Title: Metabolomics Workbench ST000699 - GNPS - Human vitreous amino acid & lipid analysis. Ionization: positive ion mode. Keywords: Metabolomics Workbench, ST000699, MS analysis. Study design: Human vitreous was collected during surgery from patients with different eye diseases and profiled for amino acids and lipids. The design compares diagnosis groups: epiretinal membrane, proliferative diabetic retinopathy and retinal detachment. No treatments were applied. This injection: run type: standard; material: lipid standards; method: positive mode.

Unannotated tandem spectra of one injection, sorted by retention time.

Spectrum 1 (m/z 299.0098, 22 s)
strong (>30%): 134.995
medium (5-30%): 186.991 216.994 217.071 217.092

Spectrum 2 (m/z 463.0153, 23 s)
strong (>30%): 135.003 299.009
medium (5-30%): 104.995 186.994 217.006 217.078 269.003 299.079 381.032 381.085 463.012

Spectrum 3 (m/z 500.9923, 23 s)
strong (>30%): 186.996 254.981 268.999 418.987 500.986
medium (5-30%): 104.992 172.982 299.006 314.971 337.063 341.034 344.985 375.003 433.002 433.025 440.980

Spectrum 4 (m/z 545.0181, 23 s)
strong (>30%): 135.003 299.009 355.286 383.313 463.013 545.014
medium (5-30%): 186.993 217.005 217.078 269.000 299.077 320.931 327.240 380.957 381.018 381.088 402.924 433.003
weak (<5%): 485.088

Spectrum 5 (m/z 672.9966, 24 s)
strong (>30%): 344.985 508.988 673.003
medium (5-30%): 262.981 426.965 426.980 590.996

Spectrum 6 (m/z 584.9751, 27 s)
strong (>30%): 420.960 460.825 584.983
medium (5-30%): 128.954 338.964 340.863 416.949 502.952 502.989
weak (<5%): 114.089

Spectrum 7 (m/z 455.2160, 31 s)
strong (>30%): 69.046 455.216
medium (5-30%): 387.180
weak (<5%): 105.069

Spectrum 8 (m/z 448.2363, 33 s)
strong (>30%): 431.203 448.235
medium (5-30%): 59.062 59.069 62.064 105.069 121.064 135.081 297.136 387.170 387.186

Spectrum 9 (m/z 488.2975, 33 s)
strong (>30%): 327.252 488.300
medium (5-30%): 102.129 127.112 299.220 355.286
weak (<5%): 57.073

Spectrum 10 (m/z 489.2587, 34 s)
strong (>30%): 102.129 327.254 328.256 489.261
medium (5-30%): 57.073 103.089 103.133 127.108 299.219 300.220

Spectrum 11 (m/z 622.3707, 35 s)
strong (>30%): 219.175 409.169 622.369
medium (5-30%): 105.070 235.146 236.158 387.179 387.196
weak (<5%): 105.086

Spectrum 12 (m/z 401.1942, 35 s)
strong (>30%): 119.084 214.952 296.957 401.191
medium (5-30%): 59.063 88.114 105.071 121.063 220.896 314.979 318.915 318.969 338.955 338.996 340.956 340.970 340.991 341.134 341.201 371.221
